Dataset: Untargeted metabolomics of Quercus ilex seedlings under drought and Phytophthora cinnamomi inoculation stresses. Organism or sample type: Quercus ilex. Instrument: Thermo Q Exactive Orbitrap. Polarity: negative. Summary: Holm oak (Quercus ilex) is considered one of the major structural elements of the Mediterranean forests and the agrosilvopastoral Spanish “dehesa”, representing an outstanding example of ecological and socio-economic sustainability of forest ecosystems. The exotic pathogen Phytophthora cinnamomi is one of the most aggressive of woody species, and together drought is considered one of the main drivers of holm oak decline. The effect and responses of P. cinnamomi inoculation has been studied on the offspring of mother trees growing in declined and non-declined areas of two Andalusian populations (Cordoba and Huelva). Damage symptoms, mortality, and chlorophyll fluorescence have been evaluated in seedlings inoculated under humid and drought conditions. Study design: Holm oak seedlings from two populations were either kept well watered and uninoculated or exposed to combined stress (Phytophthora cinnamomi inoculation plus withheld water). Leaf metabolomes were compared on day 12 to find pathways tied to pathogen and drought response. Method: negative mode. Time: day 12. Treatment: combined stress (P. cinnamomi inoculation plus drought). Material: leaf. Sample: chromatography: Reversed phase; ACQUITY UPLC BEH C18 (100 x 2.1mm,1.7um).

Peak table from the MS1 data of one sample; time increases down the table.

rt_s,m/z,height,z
623,91.0036,3.9e6,-
623,113.5565,9.2e5,-
623,112.4184,9.0e5,-
623,393.1716,6.6e6,1
623,561.3276,6.3e6,1
623,577.2685,2.0e6,1
623,629.3153,1.1e6,1
624,461.1591,2.5e6,-
624,379.1557,1.4e6,1
625,699.3804,3.9e6,1
625,248.0798,2.6e6,-
625,529.1461,1.2e6,-
625,564.3303,2.7e6,1
625,767.3680,9.5e5,1
625,279.1635,8.4e5,1
626,476.2781,2.6e6,1
626,112.4192,8.3e5,-
626,407.2224,1.2e6,1
626,593.2729,3.1e6,1
628,431.2201,1.8e6,1
628,561.3276,5.9e6,1
628,131.9442,2.1e6,-
628,99.9257,1.2e6,-
628,629.3150,1.2e6,1
629,144.9233,3.9e6,-
629,353.2001,7.6e6,1
629,115.9205,6.2e6,-
629,78.9590,2.0e6,-
629,421.1877,7.9e5,1
629,519.3686,9.7e5,1
629,725.3963,8.7e5,1
630,91.0036,3.8e6,-
630,505.3018,1.9e6,1
630,699.3804,5.9e6,1
630,767.3680,1.6e6,1
630,487.2913,1.2e6,-
631,113.0242,7.8e5,-
631,505.2574,7.8e5,1
631,144.9233,3.8e6,-
631,131.9442,2.0e6,-
631,113.5568,8.3e5,-
632,248.5814,7.5e5,2
632,112.4186,8.3e5,-
633,537.3276,1.0e6,1
634,91.0036,3.9e6,-
634,421.2264,2.1e6,1
634,725.3960,9.0e5,1
634,339.1996,5.1e6,1
634,397.2262,4.1e6,1
634,566.3460,3.8e6,1
634,634.3337,7.5e5,1
635,478.2939,9.9e5,1
635,540.3304,7.8e6,1
635,144.9233,3.6e6,-
635,608.3180,1.5e6,1
635,587.3567,1.2e6,1
635,519.3687,1.1e6,1
636,505.3019,1.5e6,1
636,452.2782,3.7e6,1
636,407.2225,2.8e6,1
636,78.9592,1.8e6,-
637,523.3400,4.9e6,1
637,501.3587,3.9e6,1
637,591.3277,2.2e6,1
637,659.3153,8.5e5,1
638,131.9442,1.9e6,-
638,115.9205,6.0e6,-
638,563.3434,2.4e6,1
638,441.2526,2.1e6,1
639,91.0036,4.0e6,-
639,144.9233,3.8e6,-
639,537.3277,2.1e6,1
640,566.3461,3.5e6,1
640,131.9442,2.1e6,-
640,463.2913,2.0e6,1
640,595.2888,8.4e5,1
640,634.3337,7.3e5,1
640,531.2785,7.3e5,1
640,128.9496,1.0e6,-
640,478.2938,9.3e5,1
641,115.9206,5.9e6,-
641,485.2788,1.1e6,1
641,271.2279,1.1e6,1
641,144.9233,3.3e6,-
642,78.9590,2.0e6,-
642,563.3434,2.0e6,1
642,523.3401,1.4e6,1
642,455.3528,1.2e6,1
642,591.3278,9.5e5,1
645,144.9233,4.0e6,-
645,433.2358,8.8e5,1
646,115.9205,5.8e6,-
646,132.9234,7.8e5,-
646,461.1591,7.5e5,1
646,393.1716,2.1e6,-
648,113.5566,8.6e5,-
648,112.4187,8.3e5,-
649,481.2571,6.9e6,1
649,112.9920,8.3e5,-
649,91.0036,3.8e6,-
649,549.2443,8.6e5,1
649,131.9442,1.9e6,-
650,361.1665,1.4e6,1
650,131.9442,1.8e6,-
651,78.9590,2.0e6,-
651,266.9189,1.3e6,-
652,115.9205,5.7e6,-
652,154.9736,1.0e6,-
653,91.0036,3.7e6,-
654,507.2723,7.7e5,1
654,131.9442,2.0e6,-
654,455.2502,1.1e6,1
656,131.9442,2.0e6,-
656,306.9188,7.9e5,-
656,99.9257,1.2e6,-
657,144.9233,4.4e6,-
658,115.9206,6.2e6,-
659,549.2444,1.4e6,1
659,571.2888,7.6e5,1
659,353.2154,1.8e6,1
660,555.2841,2.0e6,1
660,113.5563,8.3e5,-
660,112.4194,8.2e5,-
661,131.9442,2.0e6,-
662,669.5787,2.6e6,1
662,737.5659,2.5e6,1
662,755.5245,1.3e6,-
662,756.5270,1.0e6,1
662,328.9034,7.8e5,-
663,91.0036,3.3e6,-
663,483.2728,2.6e6,1
664,91.0036,3.3e6,-
665,377.2727,5.8e6,1
665,91.0037,3.2e6,-
666,459.3268,1.5e6,1
669,144.9234,3.9e6,-
669,555.2841,3.1e6,1
669,113.9888,7.6e6,-
672,571.2886,4.0e6,1
672,91.0036,3.6e6,-
672,407.1872,7.3e5,-
672,339.1997,7.0e6,1
673,337.2054,3.4e6,1
673,478.2939,8.9e5,1
674,144.9234,3.7e6,-
674,91.0036,3.3e6,-
675,391.2885,2.4e6,-
676,113.9888,7.4e6,-
676,483.2729,2.5e6,1
677,367.2309,7.5e5,-
678,91.0036,3.4e6,-
678,459.3268,7.8e5,1
680,113.5555,8.4e5,-
680,112.4195,8.3e5,-
681,91.0036,3.5e6,-
682,78.9590,2.4e6,-
683,430.9281,8.2e5,-
683,588.8974,3.3e6,-
684,144.9234,3.3e6,-
684,573.3195,1.1e6,1
685,505.3326,1.4e6,1
686,144.9233,3.3e6,-
687,381.2315,1.7e6,1
687,509.2881,5.7e6,1
687,577.2759,8.5e5,1
690,144.9234,3.3e6,-
690,112.9816,2.2e6,-
690,459.3269,7.8e5,1
691,786.8429,8.9e5,-
691,113.9888,7.0e6,-
693,91.0036,2.8e6,-
693,362.9407,1.9e6,-
694,452.9228,7.2e6,-
694,91.0036,2.9e6,-
694,317.9511,1.2e6,-
696,113.9888,7.1e6,-
696,449.3125,1.2e6,1
696,112.9818,2.4e6,-
697,78.9590,2.9e6,-
699,113.9888,6.7e6,-
699,112.9816,2.1e6,-
701,113.9888,6.7e6,-
702,78.9590,2.8e6,-
703,144.9234,3.0e6,-
704,78.9590,3.0e6,-
704,91.0036,3.1e6,-
705,113.9888,7.4e6,-
706,650.8679,2.1e6,-
706,158.9785,5.2e6,-
707,446.9058,5.2e6,-
707,112.9817,2.2e6,-
707,724.8721,1.1e6,-
708,520.9099,4.7e6,-
708,112.9820,2.2e6,-
709,113.9888,7.0e6,-
709,91.0036,3.1e6,-
711,514.8929,4.2e6,-
711,78.9590,3.1e6,-
711,656.8848,1.9e6,-
712,653.5839,1.2e6,1
712,721.5709,1.1e6,1
713,113.9888,7.1e6,-
713,112.9816,2.2e6,-
713,718.8552,1.4e6,-
714,113.9888,7.4e6,-
716,112.9816,2.2e6,-
718,78.9590,3.2e6,-
718,113.9888,7.6e6,-
718,491.3594,3.6e6,1
719,91.0036,3.2e6,-
719,559.3464,1.2e6,1
720,378.9182,7.4e6,1
720,144.9233,2.4e6,-
720,321.2102,1.5e6,1
720,385.9386,8.7e5,-
721,91.0036,2.9e6,-
723,115.9206,4.0e6,-
724,112.9819,2.5e6,-
727,112.9816,2.4e6,-
727,113.9888,7.8e6,-
727,91.0036,2.8e6,-
728,115.9206,4.2e6,-
728,101.9337,3.1e6,-
728,78.9590,3.5e6,-
729,473.3997,1.7e6,1
729,587.3928,9.7e5,1
729,519.4052,3.0e6,1
730,113.9888,8.2e6,-
730,101.9337,2.8e6,-
730,112.9817,2.6e6,-
731,91.0036,3.4e6,-
731,582.8805,3.0e6,-
732,112.9817,2.4e6,-
735,113.9888,7.7e6,-
735,91.0036,2.9e6,-
737,78.9590,3.8e6,-
739,112.9818,2.6e6,-
739,113.5564,7.3e5,-
741,113.9888,8.4e6,-
741,101.9337,2.7e6,-
742,112.9819,2.6e6,-
743,101.9337,2.4e6,-
744,78.9590,4.1e6,-
744,112.9822,2.3e6,-
744,113.9888,8.1e6,-
744,101.9337,2.4e6,-
744,115.9205,3.8e6,-
745,91.0036,3.0e6,-
747,112.4189,7.3e5,-
749,113.5557,7.6e5,-
749,113.9888,8.4e6,-
751,678.8152,1.0e6,-
751,112.9814,2.7e6,-
752,91.0036,3.2e6,-
752,113.5562,8.0e5,-
752,112.4197,7.6e5,-
753,588.8472,1.2e6,-
754,78.9590,3.9e6,-
756,91.0036,3.1e6,-
756,112.9819,2.9e6,-
756,113.5565,7.9e5,-
756,112.4185,7.6e5,-
758,78.9590,4.1e6,-
758,101.9337,2.3e6,-
758,112.9818,2.9e6,-
759,78.9590,4.1e6,-
760,594.8643,1.3e6,-
761,390.9012,5.8e6,-
761,684.8324,7.7e5,-
762,78.9590,4.2e6,-
762,113.5564,9.2e5,-
762,520.8589,2.0e6,-
762,99.0063,1.4e6,-
763,112.9817,2.9e6,-
763,526.8760,2.4e6,-
764,616.8450,9.3e5,-
764,458.8888,3.7e6,-
764,746.8031,9.7e5,-
765,532.8417,1.0e6,-
766,91.0036,2.8e6,-
766,294.9531,1.8e6,-
766,186.9387,9.9e5,-
766,548.8574,7.5e5,-
766,510.8598,7.4e5,-
768,112.9817,3.1e6,-
768,144.9992,8.6e5,-
768,78.9590,4.4e6,-
768,814.7905,7.3e5,-
769,226.9659,3.8e6,-
769,300.9317,3.0e6,-
770,78.9590,4.3e6,-
771,91.0036,2.9e6,-
771,159.9792,1.2e6,-
772,610.8272,8.3e5,-
772,374.8850,1.6e6,-
772,464.8541,9.4e5,-
772,442.8727,1.3e6,-
773,181.9764,9.3e5,-
774,600.8296,9.1e5,-
774,306.8977,1.0e6,-
775,352.9030,1.7e6,-
775,542.8392,7.5e5,-
775,527.4467,2.7e6,1
776,91.0036,3.1e6,-
778,129.9757,1.3e6,-
779,204.0301,9.9e5,-
779,284.9158,2.8e6,-
779,452.8718,2.8e6,-
780,594.8128,8.3e5,-
781,78.9590,4.8e6,-
782,526.8248,9.1e5,-
782,644.8508,1.0e6,-
783,260.9161,1.2e6,-
783,384.8842,4.1e6,-
783,576.8634,1.5e6,-
784,294.9147,2.8e6,-
784,508.8758,2.0e6,-
784,316.8967,5.2e6,-
784,362.9022,1.0e6,-
784,192.9287,9.0e5,-
785,78.9590,5.3e6,-
785,112.9817,3.0e6,-
785,160.9765,2.8e6,-
785,582.8302,7.8e5,-
785,248.9094,6.7e6,-
785,304.9138,4.0e6,-
785,372.9012,2.8e6,1
785,440.8887,2.6e6,1
785,390.8501,1.2e6,-
785,368.8678,1.1e6,-
785,458.8373,9.5e5,-
785,243.9468,7.3e5,-
786,446.8548,1.7e6,-
786,378.8670,1.5e6,-
786,514.8419,1.2e6,-
786,404.8829,7.9e5,-
786,394.8913,7.3e5,-
786,402.8844,1.5e6,-
787,178.9489,1.0e6,-
787,175.9594,1.6e6,-
787,132.8678,1.2e6,-
787,396.8669,8.6e5,-
787,322.8627,7.8e5,-
787,78.9590,5.4e6,-
787,334.8974,1.2e6,-
787,173.9260,9.4e5,-
788,206.9726,3.8e6,1
788,268.9070,9.6e5,-
789,200.9195,1.7e6,1
789,136.8720,1.3e6,-
789,340.8633,8.5e5,-
789,178.8649,7.8e5,-
789,146.9009,7.3e5,-
789,190.8908,1.1e6,-
789,180.8620,9.4e5,-
789,78.9590,6.2e6,-
790,192.9933,5.9e6,1
790,527.4466,1.7e6,1
790,190.9284,1.3e6,-
790,134.8751,1.1e6,-
790,158.9284,9.2e5,-
790,198.9226,3.1e6,-
790,266.9101,1.5e6,-
790,202.9184,1.2e6,-
790,188.8937,1.1e6,-
790,144.9039,8.3e5,-
790,154.9327,2.3e6,-
790,310.8799,1.3e6,-
791,110.9429,9.7e5,-
791,78.9590,6.8e6,-
791,300.8808,1.2e6,-
791,264.9342,1.1e6,-
791,318.8814,8.3e5,-
792,156.9296,1.3e6,-
792,272.8760,8.7e5,-
792,180.9219,8.1e5,-
792,328.8803,1.1e6,-
792,240.9431,1.1e6,-
792,115.9961,1.0e6,-
792,302.8653,8.6e5,-
792,252.8910,7.5e5,-
793,78.9590,7.6e6,-
793,204.8884,1.6e6,-
793,206.8854,9.4e5,1
793,260.8881,8.8e5,-
793,226.9275,8.4e6,1
793,208.9169,2.9e6,-
793,398.8570,7.4e5,-
793,339.1994,7.3e5,1
793,278.8988,3.0e6,-
793,297.1528,1.2e6,-
793,250.8940,1.2e6,-
793,330.8694,9.3e5,-
793,78.9590,8.0e6,-
793,325.1840,5.2e6,1
793,311.1685,2.0e6,1
793,112.4179,1.6e6,-
793,346.8862,1.4e6,-
793,265.1478,7.6e5,-
794,166.9936,3.6e6,-
